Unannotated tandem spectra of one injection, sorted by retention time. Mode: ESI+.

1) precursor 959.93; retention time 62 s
ms2 <- data.frame(Mz = c(61.04, 118.04, 156.89, 214.92, 227.07, 232.93, 279.15, 292.01, 362.89, 437.83, 447.96, 467.89, 469.79, 508.80, 513.59, 514.86, 544.51, 573.80, 585.67, 592.77, 603.82, 701.97, 756.15, 822.01, 822.27, 829.19, 847.14, 859.06, 880.72, 883.04, 885.15, 950.19, 954.76, 958.00, 959.76, 959.97),
  intensity = c(2, 1, 1, 2, 1, 1, 2, 1, 1, 1, 1, 1, 1, 1, 1, 1, 1, 1, 1, 1, 1, 1, 1, 1, 1, 1, 1, 1, 1, 1, 1, 1, 1, 1, 1, 100))

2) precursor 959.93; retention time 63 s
ms2 <- data.frame(Mz = c(107.24, 302.46, 340.26, 394.16, 452.00, 501.18, 509.49, 559.90, 668.67, 674.84, 758.85, 808.57, 853.54, 857.98, 860.60, 875.80, 885.82, 913.63, 955.84, 957.98, 959.96),
  intensity = c(3, 4, 3, 3, 3, 3, 4, 3, 3, 3, 3, 3, 4, 3, 3, 3, 3, 4, 2, 3, 100))

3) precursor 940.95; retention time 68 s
ms2 <- data.frame(Mz = c(135.06, 155.11, 380.04, 433.48, 442.48, 471.42, 507.50, 709.72, 762.66, 807.68, 827.72, 853.55, 899.44, 938.81, 940.97),
  intensity = c(100, 80, 63, 75, 62, 72, 62, 57, 62, 80, 54, 63, 63, 51, 92))

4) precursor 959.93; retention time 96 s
ms2 <- data.frame(Mz = c(129.05, 292.47, 386.49, 388.86, 443.72, 451.01, 542.63, 579.93, 647.72, 675.75, 677.97, 678.02, 755.95, 815.31, 828.39, 922.02, 933.49, 940.99, 941.05, 941.49, 950.99, 951.98, 957.99, 959.64, 959.79, 959.96, 960.14),
  intensity = c(4, 3, 5, 3, 3, 3, 3, 3, 3, 5, 4, 4, 3, 4, 3, 3, 3, 4, 3, 4, 4, 4, 3, 3, 3, 100, 4))

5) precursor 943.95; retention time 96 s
ms2 <- data.frame(Mz = c(99.62, 133.98, 188.99, 338.10, 345.96, 630.97, 634.69, 658.10, 681.24, 687.78, 721.29, 789.99, 826.65, 922.03, 939.89, 941.01, 941.48, 943.87, 943.99),
  intensity = c(3, 3, 4, 4, 3, 4, 4, 3, 4, 4, 4, 4, 5, 3, 4, 5, 6, 2, 100))

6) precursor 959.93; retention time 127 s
ms2 <- data.frame(Mz = c(307.15, 307.22, 386.47, 409.64, 444.51, 488.50, 529.83, 545.97, 593.07, 749.23, 789.99, 802.27, 822.98, 874.40, 899.54, 913.04, 922.99, 937.48, 940.97, 941.48, 943.99, 949.96, 950.50, 957.99, 959.72, 959.97, 960.12, 960.23),
  intensity = c(5, 3, 5, 5, 4, 4, 4, 4, 4, 4, 4, 4, 4, 4, 4, 4, 4, 4, 3, 3, 4, 5, 5, 4, 5, 100, 3, 3))

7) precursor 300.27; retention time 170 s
ms2 <- data.frame(Mz = c(68.06, 110.10, 135.05, 140.14, 145.52, 158.62, 167.12, 185.09, 191.10, 204.11, 204.93, 210.15, 211.06, 218.69, 235.17, 239.23, 243.64, 250.94, 257.24, 258.93, 259.12, 263.74, 265.70, 270.55, 275.25, 281.06, 283.92, 284.19, 285.28, 298.30, 300.28, 300.44),
  intensity = c(3, 3, 3, 3, 3, 3, 3, 3, 3, 3, 3, 3, 3, 4, 4, 3, 3, 3, 3, 3, 3, 2, 5, 4, 3, 3, 3, 3, 3, 4, 100, 5))

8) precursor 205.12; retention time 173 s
ms2 <- data.frame(Mz = c(106.24, 110.88, 128.99, 135.08, 140.14, 147.13, 148.00, 162.10, 162.97, 169.02, 171.12, 178.12, 179.13, 180.20, 180.99, 181.63, 186.00, 193.10, 201.48, 205.13),
  intensity = c(8, 8, 5, 6, 6, 9, 6, 5, 10, 6, 6, 73, 8, 5, 4, 6, 7, 6, 6, 100))

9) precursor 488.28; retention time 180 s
ms2 <- data.frame(Mz = c(200.16, 202.17, 218.96, 240.18, 301.07, 350.88, 365.14, 382.38, 395.25, 396.25, 401.16, 408.51, 412.29, 413.27, 414.28, 415.27, 416.16, 431.28, 433.58, 434.12, 437.98, 452.27, 458.89, 470.13, 470.29, 470.34, 471.29, 474.26, 478.99, 483.17, 485.35, 488.03, 488.30),
  intensity = c(3, 3, 3, 3, 3, 4, 3, 3, 3, 3, 4, 4, 4, 6, 3, 3, 3, 5, 4, 3, 3, 4, 3, 3, 10, 3, 2, 3, 2, 3, 2, 3, 100))

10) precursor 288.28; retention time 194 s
ms2 <- data.frame(Mz = c(98.04, 102.09, 104.92, 116.11, 133.10, 140.11, 165.08, 178.96, 179.04, 190.98, 195.18, 197.14, 210.03, 210.90, 220.94, 227.89, 230.89, 232.93, 239.92, 247.07, 251.73, 252.93, 254.10, 254.22, 264.14, 264.62, 265.12, 266.99, 270.20, 271.11, 272.13, 273.23, 286.27, 286.31, 288.25, 288.29),
  intensity = c(5, 5, 5, 5, 4, 6, 6, 4, 4, 7, 4, 5, 4, 4, 3, 4, 4, 5, 5, 4, 6, 4, 4, 5, 6, 4, 5, 4, 4, 4, 4, 4, 3, 11, 4, 100))

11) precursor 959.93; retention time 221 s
ms2 <- data.frame(Mz = c(132.99, 226.94, 288.93, 301.17, 362.93, 367.47, 540.09, 570.79, 598.83, 690.89, 705.29, 767.21, 774.72, 806.50, 810.96, 839.86, 872.75, 906.70, 914.76, 933.33, 936.69, 957.99, 959.87, 959.97),
  intensity = c(4, 3, 3, 3, 3, 3, 3, 3, 3, 3, 3, 4, 3, 3, 3, 4, 3, 3, 3, 3, 3, 2, 3, 100))

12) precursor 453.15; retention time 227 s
ms2 <- data.frame(Mz = c(107.97, 134.33, 143.88, 163.15, 221.32, 222.41, 237.69, 309.85, 366.49, 381.01, 415.22, 431.05, 432.57, 453.11, 453.17, 453.24),
  intensity = c(3, 3, 3, 3, 3, 3, 5, 3, 3, 4, 4, 4, 4, 4, 100, 4))

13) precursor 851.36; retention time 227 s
ms2 <- data.frame(Mz = c(112.99, 157.87, 394.90, 419.23, 437.19, 438.20, 439.20, 564.77, 582.17, 594.92, 678.43, 678.96, 703.26, 758.27, 784.73, 787.34, 808.01, 808.99, 851.06),
  intensity = c(5, 4, 5, 5, 100, 33, 13, 4, 5, 6, 6, 5, 4, 5, 5, 5, 22, 7, 3))

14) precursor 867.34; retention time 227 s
ms2 <- data.frame(Mz = c(293.91, 312.37, 326.92, 347.46, 437.20, 453.12, 453.17, 454.01, 454.17, 454.24, 455.17, 456.16, 457.17, 458.16, 515.01, 553.97, 584.72, 597.84, 607.61, 612.13, 658.93, 692.91, 698.93, 734.34, 754.73, 767.82, 814.05, 838.89),
  intensity = c(8, 9, 6, 7, 9, 7, 100, 6, 23, 6, 10, 7, 6, 6, 7, 7, 8, 6, 6, 8, 6, 6, 6, 6, 7, 6, 6, 9))

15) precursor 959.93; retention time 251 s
ms2 <- data.frame(Mz = c(107.97, 128.96, 149.37, 180.09, 220.93, 226.95, 325.24, 367.86, 367.88, 367.95, 396.31, 436.46, 442.16, 525.81, 600.89, 682.75, 712.72, 783.60, 787.67, 803.85, 816.21, 818.93, 834.32, 848.93, 872.78, 874.19, 879.88, 882.73, 911.50, 913.79, 957.99, 959.96),
  intensity = c(3, 3, 4, 3, 3, 4, 4, 3, 5, 3, 3, 4, 4, 3, 3, 3, 3, 4, 4, 4, 4, 3, 3, 3, 4, 3, 4, 4, 3, 3, 3, 100))

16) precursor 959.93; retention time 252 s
ms2 <- data.frame(Mz = c(187.88, 201.05, 226.95, 301.17, 530.83, 602.70, 700.83, 719.41, 719.76, 728.78, 734.78, 856.94, 857.30, 866.74, 882.30, 887.67, 914.20, 957.98, 959.70, 959.96, 960.31),
  intensity = c(3, 4, 3, 3, 3, 3, 3, 4, 4, 3, 3, 3, 4, 4, 4, 4, 4, 2, 5, 100, 4))

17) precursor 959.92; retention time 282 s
ms2 <- data.frame(Mz = c(107.97, 372.17, 541.85, 607.76, 628.09, 631.25, 829.82, 839.88, 846.69, 851.70, 867.75, 871.21, 894.83, 926.66, 956.96, 957.99, 959.76, 959.84, 959.96),
  intensity = c(4, 3, 3, 4, 3, 3, 3, 3, 2, 5, 2, 3, 2, 3, 3, 2, 3, 3, 100))

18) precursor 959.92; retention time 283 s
ms2 <- data.frame(Mz = c(304.21, 335.19, 401.09, 418.89, 520.12, 569.10, 622.84, 693.16, 699.22, 783.26, 783.70, 824.87, 834.71, 844.92, 848.21, 849.77, 866.80, 867.91, 873.21, 875.76, 880.70, 909.36, 911.78, 931.53, 941.46, 958.00, 959.96),
  intensity = c(4, 3, 3, 3, 4, 3, 3, 3, 3, 3, 3, 3, 3, 4, 3, 3, 3, 3, 4, 3, 3, 3, 4, 4, 4, 3, 100))

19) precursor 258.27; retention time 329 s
ms2 <- data.frame(Mz = c(74.55, 109.10, 137.03, 141.06, 146.06, 149.13, 155.00, 176.03, 187.17, 187.30, 189.16, 196.90, 208.51, 214.92, 215.55, 232.60, 240.27, 241.95, 242.62, 252.72, 256.27, 258.28),
  intensity = c(9, 7, 9, 9, 9, 9, 10, 8, 7, 9, 8, 7, 10, 8, 8, 7, 8, 7, 9, 8, 9, 100))

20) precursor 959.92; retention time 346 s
ms2 <- data.frame(Mz = c(341.23, 362.93, 418.89, 471.31, 559.09, 667.01, 669.39, 844.71, 848.71, 877.88, 882.26, 909.79, 913.23, 957.96, 959.65, 959.96, 960.22),
  intensity = c(4, 4, 4, 4, 4, 4, 7, 4, 4, 4, 3, 6, 4, 3, 4, 100, 2))

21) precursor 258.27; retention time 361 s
ms2 <- data.frame(Mz = c(80.31, 95.25, 99.45, 103.08, 111.66, 113.13, 141.36, 147.52, 148.57, 149.06, 158.93, 163.24, 165.16, 173.96, 174.03, 178.99, 188.09, 189.16, 201.08, 214.92, 217.09, 218.93, 219.02, 219.21, 219.93, 221.42, 226.10, 241.95, 247.08, 252.24, 256.27, 256.30, 258.10, 258.28),
  intensity = c(8, 4, 4, 5, 4, 4, 4, 4, 4, 5, 5, 4, 4, 5, 5, 4, 5, 7, 4, 3, 4, 4, 4, 5, 3, 3, 6, 4, 5, 4, 9, 21, 8, 100))

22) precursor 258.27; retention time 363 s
ms2 <- data.frame(Mz = c(103.96, 119.10, 123.06, 123.12, 137.10, 141.08, 187.16, 201.64, 207.17, 208.18, 217.16, 220.21, 240.27, 243.17, 256.26, 256.30, 258.28),
  intensity = c(3, 4, 4, 3, 5, 4, 3, 4, 4, 4, 3, 5, 4, 4, 11, 20, 100))

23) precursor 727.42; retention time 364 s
ms2 <- data.frame(Mz = c(156.07, 200.10, 226.95, 227.14, 245.10, 314.84, 335.12, 354.88, 397.15, 418.84, 433.85, 447.47, 566.13, 580.78, 596.79, 597.32, 627.72, 632.37, 641.36, 647.66, 657.98, 660.43, 662.13, 669.45, 688.99, 724.51, 727.46),
  intensity = c(4, 4, 13, 4, 5, 5, 5, 7, 6, 4, 4, 6, 5, 5, 6, 6, 5, 5, 9, 5, 5, 5, 4, 4, 5, 5, 100))

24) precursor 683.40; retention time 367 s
ms2 <- data.frame(Mz = c(171.06, 187.25, 206.35, 212.13, 226.94, 242.92, 247.20, 259.12, 264.93, 271.66, 274.89, 287.15, 384.88, 412.93, 448.14, 460.40, 502.79, 550.84, 565.04, 569.11, 596.75, 597.32, 614.76, 650.08, 659.33, 670.84, 679.50, 680.55, 683.28, 683.43),
  intensity = c(3, 3, 3, 4, 3, 3, 4, 3, 5, 4, 4, 3, 3, 3, 4, 3, 3, 4, 4, 3, 3, 2, 3, 3, 3, 3, 3, 3, 3, 100))

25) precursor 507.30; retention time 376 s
ms2 <- data.frame(Mz = c(98.77, 142.06, 155.08, 205.08, 212.94, 288.92, 290.94, 292.47, 381.19, 397.15, 417.86, 421.22, 422.23, 428.84, 435.23, 439.15, 440.15, 441.88, 463.20, 469.03, 504.93, 505.11, 507.33),
  intensity = c(5, 8, 5, 6, 7, 5, 5, 5, 11, 5, 5, 7, 4, 6, 6, 5, 6, 5, 5, 6, 10, 6, 100))

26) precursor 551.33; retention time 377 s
ms2 <- data.frame(Mz = c(115.96, 139.07, 155.07, 158.96, 171.06, 186.09, 199.09, 201.10, 215.09, 226.96, 277.18, 356.90, 358.09, 414.87, 419.23, 432.13, 459.49, 460.90, 466.27, 494.39, 495.88, 509.00, 509.99, 519.01, 526.99, 527.48, 528.59, 528.98, 531.17, 537.00, 537.49, 537.98, 548.41, 551.26, 551.36, 551.44),
  intensity = c(2, 2, 2, 2, 2, 4, 2, 2, 2, 2, 2, 2, 2, 2, 3, 2, 2, 2, 2, 2, 2, 2, 2, 2, 3, 3, 2, 2, 2, 2, 2, 2, 3, 2, 100, 3))

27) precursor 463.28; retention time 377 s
ms2 <- data.frame(Mz = c(57.95, 111.04, 127.04, 156.07, 210.09, 243.12, 246.76, 267.03, 306.90, 324.90, 337.16, 339.06, 374.84, 377.19, 383.17, 385.58, 401.17, 416.84, 419.19, 420.19, 422.13, 439.19, 458.18, 463.17, 463.30, 463.43),
  intensity = c(7, 7, 6, 6, 8, 9, 6, 7, 6, 9, 6, 7, 10, 5, 8, 9, 8, 7, 7, 11, 6, 8, 8, 8, 100, 7))

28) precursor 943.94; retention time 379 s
ms2 <- data.frame(Mz = c(226.95, 236.92, 581.24, 599.72, 776.58, 808.86, 810.77, 810.97, 876.64, 887.65, 896.38, 943.99, 944.11),
  intensity = c(9, 10, 8, 8, 11, 7, 7, 8, 11, 9, 9, 100, 9))

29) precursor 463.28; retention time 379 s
ms2 <- data.frame(Mz = c(45.52, 111.04, 134.10, 135.05, 172.28, 179.04, 213.97, 331.22, 333.84, 337.17, 348.96, 377.19, 384.09, 392.96, 393.88, 411.54, 419.18, 420.19, 424.16, 440.72, 442.20, 461.29, 463.30),
  intensity = c(4, 5, 4, 4, 4, 4, 5, 4, 3, 5, 4, 10, 4, 4, 4, 4, 3, 3, 4, 5, 4, 4, 100))

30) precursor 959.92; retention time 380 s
ms2 <- data.frame(Mz = c(167.01, 226.83, 226.95, 269.97, 275.12, 288.91, 301.17, 420.17, 536.10, 665.25, 678.82, 769.30, 825.94, 826.80, 852.22, 864.97, 870.78, 880.20, 883.40, 885.40, 901.23, 907.89, 946.45, 948.60, 949.99, 958.01, 959.96),
  intensity = c(4, 5, 12, 4, 5, 4, 4, 4, 4, 5, 5, 4, 6, 4, 5, 5, 6, 4, 4, 6, 5, 5, 5, 5, 5, 3, 100))

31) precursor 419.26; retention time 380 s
ms2 <- data.frame(Mz = c(67.02, 162.92, 173.08, 177.05, 201.91, 279.15, 286.11, 293.13, 308.14, 310.20, 319.17, 320.23, 350.89, 361.21, 374.53, 419.18, 419.27, 419.34),
  intensity = c(7, 5, 6, 7, 5, 6, 6, 6, 6, 6, 6, 6, 6, 5, 6, 27, 100, 5))

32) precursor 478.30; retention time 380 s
ms2 <- data.frame(Mz = c(228.91, 298.08, 300.16, 329.20, 332.49, 353.93, 361.87, 366.90, 371.17, 379.17, 391.14, 395.02, 414.13, 415.18, 415.89, 446.57, 449.30, 478.32),
  intensity = c(10, 9, 6, 16, 7, 6, 7, 6, 8, 6, 8, 9, 7, 7, 6, 6, 7, 100))

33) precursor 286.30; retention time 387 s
ms2 <- data.frame(Mz = c(55.45, 59.73, 87.72, 102.19, 123.09, 135.68, 142.17, 173.13, 173.16, 201.19, 220.93, 225.23, 227.90, 228.00, 228.83, 241.17, 244.49, 247.12, 261.58, 267.16, 268.12, 268.30, 269.56, 271.26, 284.29, 286.27, 286.31),
  intensity = c(4, 4, 4, 5, 4, 4, 5, 4, 6, 3, 3, 5, 9, 4, 5, 3, 5, 4, 4, 5, 4, 7, 5, 4, 5, 4, 100))

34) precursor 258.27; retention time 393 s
ms2 <- data.frame(Mz = c(55.06, 58.34, 78.18, 109.10, 113.13, 115.09, 116.01, 123.12, 147.12, 152.74, 165.16, 194.64, 214.07, 214.11, 216.93, 221.94, 222.10, 230.00, 233.05, 238.26, 240.26, 241.14, 243.05, 243.14, 249.62, 256.26, 256.30, 258.28),
  intensity = c(8, 5, 6, 5, 7, 6, 5, 6, 5, 6, 5, 6, 6, 7, 6, 5, 9, 5, 5, 5, 5, 5, 5, 5, 6, 6, 5, 100))

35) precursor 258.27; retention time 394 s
ms2 <- data.frame(Mz = c(73.52, 119.74, 138.10, 143.08, 149.91, 150.04, 163.15, 165.44, 167.04, 180.99, 184.90, 189.13, 190.16, 190.98, 207.17, 208.43, 212.97, 216.99, 219.10, 229.81, 230.98, 238.58, 241.18, 256.26, 258.28),
  intensity = c(7, 6, 5, 6, 6, 7, 6, 6, 8, 6, 5, 5, 7, 7, 5, 6, 7, 5, 5, 6, 6, 7, 6, 7, 100))

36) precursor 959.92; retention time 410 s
ms2 <- data.frame(Mz = c(76.57, 171.36, 172.98, 242.94, 257.01, 325.03, 356.92, 424.91, 498.71, 671.64, 725.24, 796.94, 810.79, 824.11, 849.73, 858.77, 865.22, 876.54, 882.17, 883.81, 886.04, 902.41, 908.24, 908.39, 932.35, 933.78, 945.25, 957.97, 959.96),
  intensity = c(6, 4, 5, 7, 5, 5, 6, 4, 4, 3, 4, 4, 4, 4, 4, 5, 4, 4, 4, 4, 5, 5, 6, 5, 4, 4, 4, 10, 100))

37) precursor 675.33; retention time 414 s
ms2 <- data.frame(Mz = c(140.14, 145.44, 154.67, 163.82, 206.05, 224.10, 226.95, 244.92, 266.88, 271.89, 288.92, 302.14, 334.93, 348.29, 349.18, 350.18, 350.24, 351.18, 388.93, 390.19, 406.14, 415.18, 427.83, 430.91, 505.74, 545.27, 556.87, 581.47, 599.82, 607.80, 607.89, 624.17, 634.37),
  intensity = c(8, 8, 10, 8, 9, 10, 9, 7, 7, 7, 9, 7, 9, 11, 100, 32, 9, 11, 7, 9, 7, 9, 7, 7, 9, 8, 8, 7, 7, 8, 9, 7, 8))

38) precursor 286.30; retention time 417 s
ms2 <- data.frame(Mz = c(54.85, 107.29, 120.15, 134.56, 149.14, 151.15, 153.47, 158.02, 165.16, 171.73, 174.91, 197.81, 202.90, 209.20, 220.93, 221.93, 225.10, 229.37, 232.73, 236.92, 244.01, 254.13, 254.49, 264.06, 266.94, 268.19, 268.30, 268.32, 281.05, 281.59, 284.29, 284.33, 284.69, 285.97, 286.08, 286.31),
  intensity = c(1, 1, 1, 1, 1, 1, 2, 1, 2, 1, 1, 1, 2, 2, 3, 1, 2, 1, 1, 1, 1, 2, 2, 2, 2, 2, 3, 2, 2, 1, 4, 11, 1, 2, 1, 100))

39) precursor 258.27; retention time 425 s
ms2 <- data.frame(Mz = c(99.18, 131.08, 134.30, 135.86, 147.12, 148.50, 178.99, 188.04, 189.16, 215.93, 218.03, 218.93, 219.07, 233.04, 233.56, 240.27, 241.16, 251.94, 256.26, 256.30, 258.28),
  intensity = c(4, 5, 4, 5, 4, 4, 4, 5, 5, 5, 5, 5, 4, 5, 4, 5, 4, 5, 7, 9, 100))

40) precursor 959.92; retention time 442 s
ms2 <- data.frame(Mz = c(181.74, 220.94, 226.95, 245.99, 294.94, 404.90, 424.90, 424.93, 430.91, 449.38, 542.83, 626.01, 687.73, 716.79, 728.75, 823.78, 841.83, 842.23, 864.80, 879.47, 893.33, 895.51, 896.76, 898.35, 910.98, 912.02, 918.42, 921.77, 931.86, 937.72, 958.00, 959.84, 959.89, 959.96),
  intensity = c(4, 5, 7, 5, 5, 4, 5, 5, 5, 4, 5, 4, 5, 4, 4, 4, 5, 5, 4, 4, 4, 4, 5, 4, 4, 5, 4, 4, 4, 4, 4, 5, 4, 100))

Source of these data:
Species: Cyanobacteria
MS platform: maXis
Preparation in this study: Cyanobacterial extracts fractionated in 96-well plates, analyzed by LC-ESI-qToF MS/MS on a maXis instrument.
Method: LC-ESI-qToF MS/MS, maXis
Title: Cyanobacteria
